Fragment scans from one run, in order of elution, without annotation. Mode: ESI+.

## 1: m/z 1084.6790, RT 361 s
516.3284   6.0%, 818.5312   7.5%, 980.6785   2.4%, 986.6695   2.0%, 988.6242   2.1%, 1004.6780   6.5%, 1006.6361   2.6%, 1022.6880   14.3%, 1023.6911   3.6%, 1040.6993   25.7%
1041.7014   6.0%, 1047.7294   2.6%, 1048.6544   7.5%, 1049.6626   2.3%, 1065.7400   11.6%, 1066.6632   30.8%, 1067.6722   9.0%, 1084.6730   100.0%

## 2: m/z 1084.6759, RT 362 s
386.3537   2.7%, 516.3276   4.6%, 818.5320   7.0%, 980.6815   3.8%, 986.6664   2.7%, 1004.6776   8.6%, 1006.6357   2.7%, 1022.6887   17.1%, 1023.6945   3.8%, 1040.7002   35.0%
1041.7034   8.6%, 1047.7346   3.4%, 1048.6528   8.8%, 1065.7410   16.4%, 1066.6605   31.2%, 1066.7637   6.3%, 1067.6738   9.3%, 1084.6714   100.0%

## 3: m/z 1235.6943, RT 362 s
242.1866   5.3%, 244.1663   2.1%, 288.1922   4.7%, 356.2554   1.8%, 560.3561   1.9%, 818.5330   9.2%, 836.5435   2.9%, 854.5543   3.9%, 1006.6338   2.5%, 1048.6610   4.0%
1066.6726   25.2%, 1067.6787   2.3%, 1084.6830   100.0%, 1085.6855   15.3%, 1102.6930   19.9%, 1103.6976   2.8%, 1120.7008   7.0%, 1138.7155   6.2%

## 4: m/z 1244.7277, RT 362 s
386.3536   17.0%, 1119.7399   19.5%, 1120.7429   30.6%, 1137.7622   34.2%, 1138.7449   48.6%, 1139.7386   17.2%, 1155.7721   49.5%, 1156.7607   54.6%, 1157.7526   11.0%, 1164.7307   20.7%
1181.7490   34.0%, 1182.7319   50.0%, 1199.7601   62.2%, 1200.7498   92.4%, 1201.7366   15.0%, 1225.7209   15.7%, 1226.7250   24.6%, 1244.7336   100.0%

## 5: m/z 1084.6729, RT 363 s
386.3529   5.0%, 516.3281   4.8%, 818.5315   5.3%, 980.6760   5.7%, 986.6707   4.3%, 1004.6780   15.0%, 1022.6886   35.4%, 1023.6920   9.1%, 1040.6995   58.2%, 1041.7017   13.6%
1047.7308   3.7%, 1048.6530   14.1%, 1049.6605   4.5%, 1065.7405   15.6%, 1066.6765   35.9%, 1066.7595   21.2%, 1067.6649   8.9%, 1084.6846   100.0%

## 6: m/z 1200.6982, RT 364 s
242.1860   15.0%, 288.1922   22.4%, 614.4009   15.0%, 818.5319   20.4%, 1058.6906   14.9%, 1066.6733   25.0%, 1076.6990   40.3%, 1084.6821   62.4%, 1085.6887   16.8%, 1094.7091   83.3%
1102.6926   82.2%, 1103.6967   19.5%, 1112.7196   50.0%, 1120.6965   74.1%, 1138.6998   69.9%, 1156.7096   76.1%, 1182.6936   27.9%, 1200.6997   100.0%

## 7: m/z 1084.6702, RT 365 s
386.3534   5.6%, 516.3283   5.2%, 818.5283   5.5%, 980.6756   8.5%, 986.6654   5.4%, 1004.6763   18.5%, 1022.6874   39.9%, 1023.6903   7.4%, 1040.6993   66.4%, 1041.7021   14.5%
1047.7273   9.5%, 1048.6547   19.0%, 1049.6653   5.0%, 1065.7405   44.7%, 1066.6724   37.0%, 1066.7543   33.4%, 1067.6637   10.8%, 1084.6792   100.0%

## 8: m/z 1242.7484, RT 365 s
386.3531   16.6%, 760.5806   8.1%, 1076.7244   9.3%, 1094.7452   13.2%, 1100.7316   9.6%, 1118.7450   26.0%, 1136.7567   56.3%, 1137.7495   9.2%, 1138.7296   10.3%, 1154.7657   74.8%
1155.7629   10.5%, 1162.7371   16.9%, 1180.7438   44.6%, 1181.7483   8.5%, 1198.7559   100.0%, 1199.7643   13.5%, 1224.7311   23.2%, 1242.7473   85.0%

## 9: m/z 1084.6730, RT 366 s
369.3277   4.4%, 386.3536   5.1%, 516.3306   4.4%, 818.5354   6.5%, 980.6776   9.0%, 1004.6765   12.8%, 1022.6888   36.0%, 1023.6929   8.3%, 1040.6997   67.9%, 1041.7026   16.5%
1047.7257   8.9%, 1048.6683   9.7%, 1048.7523   4.7%, 1065.7400   50.3%, 1066.6720   34.9%, 1066.7538   30.7%, 1067.6702   9.0%, 1084.6807   100.0%

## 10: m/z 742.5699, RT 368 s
107.0856   0.5%, 113.0597   0.6%, 121.1013   1.1%, 123.0806   1.0%, 330.3170   0.6%, 355.3104   0.7%, 369.3264   2.1%, 385.3405   0.5%, 386.3532   31.8%, 387.3572   2.6%
404.3640   0.8%, 460.3908   1.8%, 526.4370   0.5%, 724.5643   2.5%, 725.5617   0.5%, 742.5733   100.0%

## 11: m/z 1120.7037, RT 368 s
374.7681   2.7%, 516.3289   4.2%, 578.3833   4.8%, 596.3903   19.9%, 597.3917   3.0%, 614.4014   73.3%, 615.4063   8.4%, 642.3957   21.0%, 854.5536   10.8%, 1058.7031   3.5%
1075.7406   3.6%, 1076.7039   4.5%, 1084.6877   4.5%, 1101.7074   4.4%, 1102.6938   22.8%, 1103.7018   3.3%, 1108.9377   2.9%, 1120.7035   100.0%

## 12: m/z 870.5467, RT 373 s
367.3108   2.8%, 384.3374   15.6%, 385.3403   2.1%, 524.4214   30.5%, 525.4252   2.6%, 554.4295   2.1%, 668.4633   3.5%, 686.4742   20.3%, 687.4782   3.5%, 766.5358   16.1%
767.5403   2.2%, 784.5483   2.1%, 808.5468   7.7%, 809.5417   3.3%, 826.5577   100.0%, 827.5609   27.8%, 852.5323   2.5%, 870.5477   38.3%

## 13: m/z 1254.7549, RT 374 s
412.3688   14.6%, 786.5989   14.3%, 1070.7185   12.6%, 1088.7358   19.1%, 1106.7443   13.1%, 1112.7340   13.2%, 1130.7465   55.4%, 1132.7208   10.7%, 1148.7556   99.0%, 1149.7574   18.3%
1166.7621   46.0%, 1174.7341   39.9%, 1192.7468   95.3%, 1193.7513   16.9%, 1210.7568   94.4%, 1211.7549   10.8%, 1236.7356   34.7%, 1254.7478   100.0%

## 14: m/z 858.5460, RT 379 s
355.3110   3.1%, 372.3376   19.7%, 373.3408   2.5%, 512.4213   19.7%, 513.4246   3.6%, 614.4526   3.8%, 656.4644   4.2%, 674.4741   16.7%, 675.4771   3.0%, 754.5364   14.5%
755.5388   3.2%, 772.5453   3.3%, 796.5482   7.2%, 813.5442   6.3%, 814.5578   100.0%, 815.5613   25.1%, 840.5369   3.1%, 858.5473   53.9%

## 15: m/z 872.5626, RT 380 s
369.3265   3.2%, 386.3530   19.2%, 387.3560   2.1%, 526.4366   21.9%, 527.4399   3.9%, 628.4683   3.4%, 670.4789   4.2%, 688.4897   19.7%, 689.4933   3.7%, 768.5521   13.3%
769.5554   3.1%, 786.5628   2.6%, 810.5627   8.0%, 811.5650   2.3%, 828.5737   100.0%, 829.5766   27.4%, 854.5526   2.2%, 872.5630   39.7%

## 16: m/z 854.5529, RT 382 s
355.3109   2.4%, 369.3264   2.8%, 386.3531   25.9%, 387.3563   2.6%, 412.3684   3.0%, 526.4367   23.5%, 527.4401   3.8%, 552.4523   2.7%, 610.4579   7.6%, 652.4686   3.4%
670.4792   29.3%, 671.4823   5.3%, 750.5417   22.5%, 751.5448   4.6%, 768.5524   2.8%, 810.5630   100.0%, 811.5661   24.5%, 854.5522   32.1%

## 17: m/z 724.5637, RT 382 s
121.1012   1.4%, 130.0863   0.6%, 324.1442   0.6%, 330.3150   0.7%, 355.3109   1.2%, 369.3269   1.8%, 386.3532   54.4%, 387.3564   6.9%, 526.4365   1.1%, 554.4315   0.8%
556.4475   1.3%, 706.5532   1.4%, 724.5631   100.0%

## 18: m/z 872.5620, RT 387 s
355.3112   1.8%, 369.3264   2.7%, 386.3530   18.5%, 526.4367   19.3%, 527.4401   3.2%, 628.4682   3.7%, 670.4789   4.0%, 688.4896   18.2%, 689.4932   4.1%, 768.5522   13.4%
769.5554   3.4%, 786.5618   2.9%, 810.5627   7.9%, 811.5657   2.2%, 828.5733   100.0%, 829.5764   27.0%, 854.5516   2.9%, 872.5629   35.5%

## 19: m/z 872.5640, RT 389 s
355.3111   2.3%, 369.3265   2.7%, 386.3531   17.7%, 526.4365   21.2%, 527.4403   3.4%, 628.4682   3.2%, 670.4783   4.1%, 688.4897   19.2%, 689.4930   4.0%, 768.5522   14.3%
769.5555   3.5%, 786.5644   2.7%, 810.5626   7.4%, 811.5626   2.3%, 828.5734   100.0%, 829.5767   30.4%, 854.5512   2.4%, 872.5630   40.4%

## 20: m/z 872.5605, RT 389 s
355.3107   2.2%, 369.3267   2.9%, 386.3530   17.2%, 526.4367   19.4%, 527.4390   2.8%, 628.4683   2.8%, 670.4791   4.2%, 688.4899   17.6%, 689.4929   3.5%, 768.5522   12.4%
769.5540   2.7%, 786.5604   2.5%, 810.5620   8.6%, 811.5627   2.2%, 828.5735   100.0%, 829.5763   22.2%, 854.5532   2.5%, 872.5630   38.9%

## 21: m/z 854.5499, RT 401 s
355.3113   2.1%, 369.3263   3.4%, 386.3530   26.1%, 387.3560   2.3%, 412.3681   2.1%, 526.4365   26.0%, 527.4398   4.0%, 592.4467   2.1%, 610.4579   7.6%, 652.4679   3.1%
670.4790   28.3%, 671.4827   5.0%, 750.5414   24.5%, 751.5450   6.2%, 768.5521   2.8%, 810.5627   100.0%, 811.5658   23.9%, 854.5522   33.0%

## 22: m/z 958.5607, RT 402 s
369.3263   5.5%, 386.3530   38.6%, 526.4366   35.9%, 527.4403   5.1%, 670.4788   15.5%, 712.4897   5.2%, 730.5001   36.1%, 731.5028   5.4%, 750.5416   6.5%, 810.5625   57.6%
811.5659   14.1%, 828.5727   4.9%, 854.5526   17.5%, 870.5835   100.0%, 871.5867   23.3%, 914.5731   48.0%, 915.5770   11.5%, 958.5627   24.3%

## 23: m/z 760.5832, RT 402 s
121.1012   1.4%, 330.3154   1.1%, 355.3104   1.4%, 369.3267   3.4%, 386.3530   41.1%, 387.3563   4.5%, 460.3887   1.5%, 526.4357   0.5%, 544.4476   0.7%, 616.4684   1.3%
742.5726   7.5%, 743.5759   2.1%, 760.5835   100.0%

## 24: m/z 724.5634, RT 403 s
109.0648   0.7%, 109.1011   0.8%, 111.0805   1.1%, 113.0597   1.1%, 121.1012   1.1%, 123.0804   1.5%, 130.0865   1.2%, 147.1167   0.9%, 306.1332   0.7%, 324.1436   1.3%
355.3108   0.8%, 369.3266   1.5%, 386.3530   46.0%, 387.3565   5.7%, 556.4467   1.4%, 582.4636   1.4%, 706.5521   1.6%, 724.5626   100.0%

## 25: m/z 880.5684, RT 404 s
113.0597   2.1%, 123.0803   3.6%, 369.3268   2.0%, 386.3529   23.0%, 387.3559   3.1%, 552.4521   26.2%, 553.4557   5.2%, 610.4569   7.2%, 652.4683   4.4%, 670.4793   26.6%
671.4814   6.7%, 714.4698   2.2%, 776.5580   22.9%, 777.5585   5.4%, 794.5661   3.2%, 836.5782   100.0%, 837.5816   26.6%, 880.5681   31.8%

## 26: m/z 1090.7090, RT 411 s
113.0597   6.5%, 299.2579   5.8%, 516.3824   4.5%, 719.0750   4.2%, 759.8147   4.3%, 775.7027   4.2%, 839.6913   4.4%, 966.7215   4.5%, 968.6931   5.9%, 1028.7131   36.8%
1029.7120   7.3%, 1045.7089   7.7%, 1046.7244   99.4%, 1047.7278   21.5%, 1055.7010   4.8%, 1072.7062   23.0%, 1073.6986   7.2%, 1090.7147   100.0%

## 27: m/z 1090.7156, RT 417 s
123.0414   1.4%, 123.0806   2.2%, 163.1124   1.4%, 369.3266   2.7%, 386.3522   6.4%, 430.1937   1.4%, 460.3903   1.5%, 954.6783   1.5%, 968.6913   4.5%, 986.7037   7.5%
1010.7083   2.6%, 1028.7141   29.7%, 1029.7161   4.5%, 1046.7247   91.7%, 1047.7286   28.1%, 1072.7000   15.4%, 1073.7094   4.8%, 1090.7147   100.0%

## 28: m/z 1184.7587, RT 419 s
135.1167   2.7%, 166.1996   2.7%, 386.3540   6.6%, 411.3741   2.5%, 428.4022   3.4%, 792.9913   3.4%, 1070.6949   3.8%, 1080.7490   5.6%, 1104.7521   18.3%, 1122.7594   47.2%
1123.7598   10.1%, 1130.7461   6.4%, 1140.7688   84.1%, 1141.7596   17.6%, 1148.7499   13.6%, 1166.7534   42.5%, 1167.7507   8.9%, 1184.7656   100.0%

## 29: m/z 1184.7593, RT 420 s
138.1320   4.7%, 193.8955   4.8%, 459.2885   5.1%, 529.2763   6.0%, 554.3284   4.7%, 571.9255   4.9%, 802.6279   5.2%, 1080.7424   8.1%, 1104.7539   20.2%, 1122.7520   61.3%
1123.7510   7.9%, 1140.7629   93.4%, 1141.7666   17.7%, 1148.7410   24.9%, 1152.7643   5.5%, 1166.7538   46.3%, 1167.7491   7.3%, 1184.7611   100.0%

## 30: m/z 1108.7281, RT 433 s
123.0803   7.7%, 313.2740   6.2%, 950.6764   7.8%, 968.6924   53.7%, 969.6932   14.5%, 986.7004   8.4%, 1004.7079   5.4%, 1010.7006   9.1%, 1028.7146   59.9%, 1029.7183   15.5%
1046.7250   20.2%, 1064.7335   39.9%, 1065.7333   8.8%, 1072.7036   100.0%, 1073.7073   24.2%, 1090.7111   16.3%, 1091.7144   5.8%, 1108.7246   38.0%

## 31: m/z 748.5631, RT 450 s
226.2165   2.2%, 251.2119   1.0%, 282.2541   100.0%, 283.2577   7.0%, 464.4003   4.0%, 482.4108   15.9%, 483.4141   3.3%, 712.5455   1.5%, 730.5520   5.5%, 731.5556   1.6%
748.5624   31.0%

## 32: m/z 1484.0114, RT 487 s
207.1382   4.4%, 265.1799   9.0%, 331.2266   6.3%, 349.2375   11.3%, 389.2689   4.5%, 407.2792   9.6%, 435.3113   5.2%, 449.2899   18.0%, 461.3264   11.3%, 497.3260   4.6%
515.3367   8.6%, 621.4144   9.3%, 639.4262   26.0%, 657.4364   97.1%, 658.4405   5.9%, 675.4471   100.0%, 676.4511   6.3%, 742.5104   7.1%

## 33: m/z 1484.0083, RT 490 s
125.0962   5.5%, 207.1380   4.2%, 265.1800   9.4%, 321.2065   5.4%, 331.2276   5.3%, 349.2375   10.5%, 389.2686   3.7%, 407.2799   10.6%, 435.3105   4.3%, 449.2900   17.6%
461.3273   10.4%, 515.3363   8.5%, 621.4151   8.6%, 639.4265   24.9%, 657.4365   85.6%, 675.4471   100.0%, 689.4609   4.4%, 742.5108   7.6%

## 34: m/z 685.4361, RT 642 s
120.9663   9.1%, 123.0418   12.1%, 137.0573   7.9%, 164.0084   27.9%, 181.0834   3.2%, 195.0990   2.4%, 197.0786   2.9%, 209.0782   4.1%, 223.0943   2.1%, 237.1097   5.6%
253.1049   2.1%, 267.1203   3.2%, 383.2054   2.0%, 464.3732   2.0%, 523.4723   15.2%, 545.4540   17.2%, 643.4307   4.7%, 685.4362   100.0%

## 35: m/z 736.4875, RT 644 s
167.9798   10.4%, 185.9903   3.8%, 226.9516   1.0%, 287.1962   0.9%, 315.2271   2.1%, 401.2065   6.4%, 415.2224   0.9%, 423.1887   1.0%, 429.2375   3.1%, 444.2495   0.9%
466.2308   7.9%, 480.2454   1.1%, 494.2627   2.8%, 581.5140   1.1%, 594.5178   4.0%, 595.5230   2.7%, 693.4452   3.3%, 736.4872   100.0%

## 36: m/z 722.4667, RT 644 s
124.9376   0.8%, 167.9798   11.5%, 185.9904   4.5%, 287.1958   1.0%, 301.2115   2.1%, 401.2065   7.6%, 402.2104   0.8%, 415.2224   3.0%, 444.2495   1.2%, 466.2310   10.0%
467.2343   1.1%, 480.2465   3.3%, 580.5018   2.7%, 581.5139   10.5%, 582.5182   1.9%, 679.4294   4.0%, 680.4319   0.9%, 722.4714   100.0%

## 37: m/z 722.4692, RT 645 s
124.9374   1.2%, 167.9798   10.5%, 185.9903   3.4%, 226.9516   0.9%, 287.1956   1.0%, 301.2116   2.2%, 401.2065   7.0%, 415.2220   3.0%, 423.1887   1.0%, 444.2494   1.2%
466.2309   8.9%, 467.2343   1.0%, 480.2464   3.0%, 580.5012   1.5%, 581.5136   8.0%, 582.5184   1.8%, 679.4289   3.7%, 722.4713   100.0%

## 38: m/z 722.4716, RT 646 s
152.0061   1.0%, 167.9798   12.0%, 185.9903   4.6%, 226.9518   1.6%, 287.1960   1.0%, 301.2114   2.0%, 401.2064   7.5%, 415.2222   3.8%, 423.1876   1.0%, 444.2497   0.9%
466.2310   9.0%, 467.2339   1.0%, 480.2469   2.6%, 580.5013   3.0%, 581.5139   16.4%, 582.5175   2.9%, 679.4283   3.8%, 722.4712   100.0%

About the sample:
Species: Streptomyces sp.
MS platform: Q Exactive
Extract: methanol
Medium: ISP-2 agar
Time: 14 days
Material: culture extract
Method: C18 reversed phase, positive mode DDA, Q Exactive
Study: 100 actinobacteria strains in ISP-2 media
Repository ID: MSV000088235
